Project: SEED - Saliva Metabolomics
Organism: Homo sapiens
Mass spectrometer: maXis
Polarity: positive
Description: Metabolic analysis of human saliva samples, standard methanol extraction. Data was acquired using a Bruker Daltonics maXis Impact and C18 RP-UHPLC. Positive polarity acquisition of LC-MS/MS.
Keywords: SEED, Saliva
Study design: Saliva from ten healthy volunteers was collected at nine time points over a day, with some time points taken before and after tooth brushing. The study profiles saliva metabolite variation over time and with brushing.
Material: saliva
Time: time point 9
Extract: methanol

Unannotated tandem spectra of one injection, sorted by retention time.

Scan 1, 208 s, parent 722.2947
mz:
133.062 136.077 137.080 185.058 213.052 221.091 230.079 231.063 248.090 249.163 251.105 279.100 336.122 411.153
Height:
37 100 9 10 10 8 12 29 50 10 19 24 19 17

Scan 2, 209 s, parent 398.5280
mz:
70.066 93.045 110.072 120.081 121.086 197.105 202.110 207.091 225.100 258.101 275.127 277.142 378.687 381.201
Height:
15 6 100 32 7 6 8 6 28 14 18 8 6 7

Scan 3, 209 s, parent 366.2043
mz:
86.097 120.082 128.108 166.087 173.130 174.133
Height:
25 19 9 8 100 8

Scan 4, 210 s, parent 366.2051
mz:
86.097 87.056 120.081 128.108 166.087 173.129 174.133
Height:
36 4 27 11 6 100 7

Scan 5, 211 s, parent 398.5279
mz:
70.067 110.072 112.087 120.081 197.104 202.109 225.100 231.124 247.131 258.100 275.126 277.142 314.140 326.139
Height:
9 100 7 16 6 5 14 6 6 8 13 7 6 5

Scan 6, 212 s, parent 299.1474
mz:
70.065 93.046 103.055 110.072 111.074 112.087 120.082 121.084 124.069 197.104 202.109 225.100 258.100 275.127
Height:
9 6 9 100 9 7 51 6 6 8 12 14 9 11

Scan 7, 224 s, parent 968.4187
mz:
86.097 167.082 203.140 211.145 298.176 310.212 311.171 339.169 453.212 500.309 524.309 582.253 697.284 796.352
Height:
81 48 90 37 58 42 36 39 49 100 40 82 66 42

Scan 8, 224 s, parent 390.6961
mz:
187.108 210.121 219.127 226.134 228.131 235.140 237.134 267.164 276.170 281.141 324.177 324.679 333.182 383.199
Height:
39 40 62 33 81 32 33 41 38 50 100 47 59 51

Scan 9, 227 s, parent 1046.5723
mz:
438.237 512.290 535.290 536.293 609.343 632.343 633.346 729.396 730.399 731.400 876.465 877.468 931.508 1046.571
Height:
22 10 53 14 12 40 14 100 40 9 12 6 6 77

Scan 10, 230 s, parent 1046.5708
mz:
438.237 512.289 535.289 536.293 609.342 632.343 633.345 729.396 730.399 731.402 876.463 877.468 931.506 1046.570
Height:
20 9 50 14 11 38 13 100 39 9 12 6 5 77

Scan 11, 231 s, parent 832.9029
mz:
136.076 193.097 227.103 229.155 230.158 244.130 339.203 355.162 356.165 389.182 551.285 583.310 584.312 779.432
Height:
8 6 12 100 12 9 7 36 7 7 5 20 7 6

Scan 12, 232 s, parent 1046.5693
mz:
341.184 438.236 512.287 535.289 536.293 609.341 614.331 632.341 633.346 729.395 730.398 731.401 876.464 1046.570
Height:
6 24 10 55 15 13 6 39 13 100 42 9 11 81

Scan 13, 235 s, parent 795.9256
mz:
70.065 212.140 226.119 229.155 263.139 264.143 295.177 323.172 324.174 474.247 585.304 586.307 725.374 795.923
Height:
6 11 10 32 100 19 6 36 7 14 60 23 7 7

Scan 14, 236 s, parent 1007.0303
mz:
166.087 204.087 226.118 263.139 264.143 268.142 323.170 488.249 585.306 586.311 714.884 875.965 878.428 1007.030
Height:
1 1 1 4 1 2 2 1 8 2 1 1 1 100

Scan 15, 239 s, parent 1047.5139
mz:
70.065 147.076 226.119 227.103 233.128 244.129 245.132 279.133 355.161 389.183 504.250 614.295 632.306 729.390
Height:
5 12 11 7 6 100 13 5 10 20 4 8 8 7

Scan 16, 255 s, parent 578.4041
mz:
86.096 110.070 120.081 129.102 159.114 177.112 183.147 217.127 255.209 267.147 461.265 560.393 561.416 578.402
Height:
4 10 15 9 5 5 5 6 13 5 5 7 9 100

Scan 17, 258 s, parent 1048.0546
mz:
195.112 279.133 280.137 323.171 544.274 662.361 662.863 940.511 941.013 941.516 1006.544 1007.544 1015.532 1016.037
Height:
13 100 16 10 10 10 10 18 18 11 21 13 18 16

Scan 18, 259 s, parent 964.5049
mz:
195.113 279.133 302.149 323.170 376.185 377.189 473.237 474.243 570.292 571.294 667.342 668.344 861.447 862.451
Height:
27 38 22 29 100 18 91 48 51 20 67 26 52 29

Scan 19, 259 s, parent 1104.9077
mz:
279.133 376.186 377.189 473.238 474.241 570.289 571.294 667.343 668.347 714.379 818.092 850.443 861.447 862.450
Height:
22 90 22 100 24 59 19 53 22 17 24 17 66 31

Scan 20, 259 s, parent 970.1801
mz:
195.111 279.133 323.170 376.185 377.189 473.238 474.242 503.775 570.290 571.293 667.342 668.346 861.447 862.450
Height:
16 32 31 100 25 100 38 20 46 20 57 21 50 25

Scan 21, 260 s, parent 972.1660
mz:
279.133 302.149 323.170 376.185 377.188 473.237 474.243 503.774 570.290 571.294 667.341 668.347 861.445 862.450
Height:
32 15 31 100 23 93 40 20 45 18 58 23 50 22

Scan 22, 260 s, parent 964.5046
mz:
195.112 279.133 323.169 376.185 377.189 473.237 474.242 570.290 571.292 667.343 668.346 702.358 861.448 862.452
Height:
21 31 32 100 21 84 40 50 19 60 23 16 44 17

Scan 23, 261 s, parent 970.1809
mz:
195.111 279.134 323.169 376.186 377.189 473.238 474.243 503.774 570.290 571.293 667.342 668.344 861.447 862.448
Height:
18 34 35 100 17 92 50 20 50 17 52 24 45 27

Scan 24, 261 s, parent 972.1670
mz:
195.113 279.133 323.173 376.185 377.190 473.237 474.243 503.775 570.290 571.296 667.342 668.347 861.451 862.451
Height:
21 30 23 100 25 96 38 20 42 16 50 18 48 25

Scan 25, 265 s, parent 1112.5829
mz:
323.172 376.186 377.189 473.238 474.240 570.291 667.342 668.345 729.394 730.385 861.449 862.454 863.452 1095.563
Height:
15 57 16 85 22 44 73 32 16 19 100 49 17 21

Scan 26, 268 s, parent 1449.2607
mz:
420.222 438.234 439.237 535.286 536.288 614.329 632.337 633.342 729.391 730.394 731.397 876.458 1258.998 1259.331
Height:
6 24 6 38 13 14 25 10 100 40 10 12 7 7

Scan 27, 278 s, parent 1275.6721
mz:
438.231 535.285 614.329 632.340 696.368 697.367 729.391 730.393 1024.528 1121.246 1121.587 1121.923 1122.254 1122.596
Height:
60 63 28 35 78 36 100 51 33 28 62 64 55 28

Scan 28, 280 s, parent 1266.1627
mz:
226.117 341.182 438.233 535.287 614.326 632.336 662.362 696.369 697.371 729.390 730.393 731.396 1018.537 1024.520
Height:
12 15 46 70 22 37 17 42 20 100 28 17 17 23

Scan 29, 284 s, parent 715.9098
mz:
136.077 185.161 219.133 267.133 268.133 352.222 380.217 381.216 382.223 479.288 480.293 586.353 592.367 701.382
Height:
5 5 6 88 11 9 100 11 5 71 11 9 10 5

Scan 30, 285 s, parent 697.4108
mz:
185.165 213.161 267.134 268.136 352.224 353.224 380.217 381.221 382.222 479.285 480.289
Height:
3 5 100 14 7 4 64 17 3 24 6

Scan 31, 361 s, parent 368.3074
mz:
72.079 297.236 298.241 299.233 309.231 351.282 352.285 353.283 368.309
Height:
5 41 7 3 4 100 30 5 9

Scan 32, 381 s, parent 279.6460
mz:
86.095 96.071 124.999 135.118 136.931 149.021 154.940 184.073 188.920 240.100
Height:
43 53 36 49 100 51 68 50 37 48

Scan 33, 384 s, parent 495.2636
mz:
323.250 324.254 325.249 341.262 342.262 495.262
Height:
100 24 6 17 5 3

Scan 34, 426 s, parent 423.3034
mz:
124.009 160.026 195.058 202.106 323.257 326.271 362.244 364.281 365.285 368.357 405.292 406.295 421.378 423.303
Height:
6 7 7 7 10 7 6 34 17 6 51 14 8 100

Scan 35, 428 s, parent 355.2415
mz:
127.031 309.236 310.238 311.244 337.266 355.239
Height:
4 100 18 6 15 39

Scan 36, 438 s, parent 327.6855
mz:
86.097 104.108 112.990 184.072 184.204 186.222 210.970 266.287 268.264 284.292 296.060
Height:
26 67 64 100 46 48 20 54 52 23 21

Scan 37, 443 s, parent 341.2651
mz:
124.999 184.075 264.268 323.253 341.265
Height:
3 15 11 4 100

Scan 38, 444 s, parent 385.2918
mz:
280.297 292.299 293.283 298.313 310.310 311.314 328.320 352.319 383.333 385.290
Height:
2 10 4 2 12 2 3 2 2 100

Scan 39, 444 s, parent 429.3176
mz:
85.028 311.293 312.298 324.323 351.283 429.316
Height:
13 64 24 4 4 100

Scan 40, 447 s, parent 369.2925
mz:
140.039 141.048 310.312 324.276 325.266 326.266 351.281 352.285 353.279 369.292
Height:
3 1 2 1 4 1 31 10 2 100

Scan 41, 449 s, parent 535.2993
mz:
176.992 184.073 195.003 269.041 341.305 342.308 343.312 381.292 443.253 444.256 461.264 517.290 532.392 535.299
Height:
50 31 100 12 58 15 4 6 12 5 5 4 4 87

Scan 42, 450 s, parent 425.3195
mz:
82.066 325.267 326.251 327.258 363.283 379.313 389.295 407.309 408.311 409.310 425.319
Height:
2 10 12 3 5 2 3 62 18 4 100

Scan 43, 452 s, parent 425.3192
mz:
142.941 325.269 326.254 327.260 328.246 351.289 363.283 367.190 379.309 389.294 407.309 408.313 409.308 425.318
Height:
2 12 14 3 3 3 6 4 3 5 71 17 5 100

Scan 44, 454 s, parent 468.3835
mz:
85.029 89.061 133.082 200.145 244.131 245.129 468.383
Height:
3 3 3 3 15 3 100

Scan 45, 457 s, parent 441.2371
mz:
98.982 133.082 155.014 176.992 311.293 319.195 337.204 341.303 342.304 355.218 438.387 441.237
Height:
17 9 9 32 56 24 43 59 15 9 43 100

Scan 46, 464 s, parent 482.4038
mz:
89.059 124.937 223.062 224.064 225.045 231.183 281.052 285.012 299.061 300.067 319.109 375.171 465.234 466.237
Height:
9 23 11 8 19 10 11 10 22 10 10 11 100 26

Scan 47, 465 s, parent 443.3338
mz:
98.983 121.099 142.938 155.010 173.022 267.264 342.308 343.312 441.228 443.334
Height:
14 2 3 12 3 2 14 8 4 100

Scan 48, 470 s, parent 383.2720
mz:
107.087 121.102 127.032 177.163 289.249 293.176 294.181 311.187 337.267 338.269 339.263 383.273
Height:
3 3 5 4 4 4 4 4 100 29 7 45

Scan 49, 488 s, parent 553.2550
mz:
119.084 120.089 184.071 199.130 409.370 419.184 420.184 550.628 551.632 553.256
Height:
1 3 2 1 1 4 2 10 4 100

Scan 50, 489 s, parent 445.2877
mz:
370.259 399.283 400.285 401.286 445.287
Height:
5 100 35 8 28

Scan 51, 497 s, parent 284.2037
mz:
114.000 115.008 116.017 121.100 128.014 228.143 242.155 256.170 284.204
Height:
5 13 1 1 2 4 3 1 100

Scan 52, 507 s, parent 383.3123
mz:
147.013 155.013 170.997 187.012 189.007 191.002 193.033 205.020 368.396 381.295 383.312
Height:
1 2 3 2 2 3 2 2 2 15 100

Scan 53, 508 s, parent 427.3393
mz:
378.298 379.310 380.318 424.300 424.489 427.339
Height:
7 11 5 3 5 100

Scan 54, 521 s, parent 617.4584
mz:
331.954 351.963 353.957 371.968 393.971 455.986 457.988 475.993 477.991 540.008 558.008 615.541 615.594 617.460
Height:
1 2 1 1 1 2 1 3 3 8 3 1 2 100

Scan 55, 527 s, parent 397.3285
mz:
97.103 147.126 184.074 237.116 264.269 339.218 379.313 380.314 380.427 397.330
Height:
3 3 12 5 5 4 4 3 8 100

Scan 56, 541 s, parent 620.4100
mz:
289.944 290.927 291.943 331.956 393.970 413.975 415.969 455.986 475.995 477.990 540.007 541.007 558.017 620.410
Height:
8 8 7 14 24 13 10 21 20 28 100 13 30 40

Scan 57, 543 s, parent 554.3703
mz:
133.085 142.938 144.934 551.631 554.371
Height:
5 100 6 16 60

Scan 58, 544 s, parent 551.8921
mz:
89.060 142.938 144.934
Height:
3 100 4

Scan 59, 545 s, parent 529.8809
mz:
89.061 158.911 161.130 189.163 369.351 527.419 527.526
Height:
96 100 57 68 93 60 69

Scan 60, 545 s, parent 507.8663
mz:
89.060 133.087 142.938 144.077 264.273
Height:
5 4 100 3 3
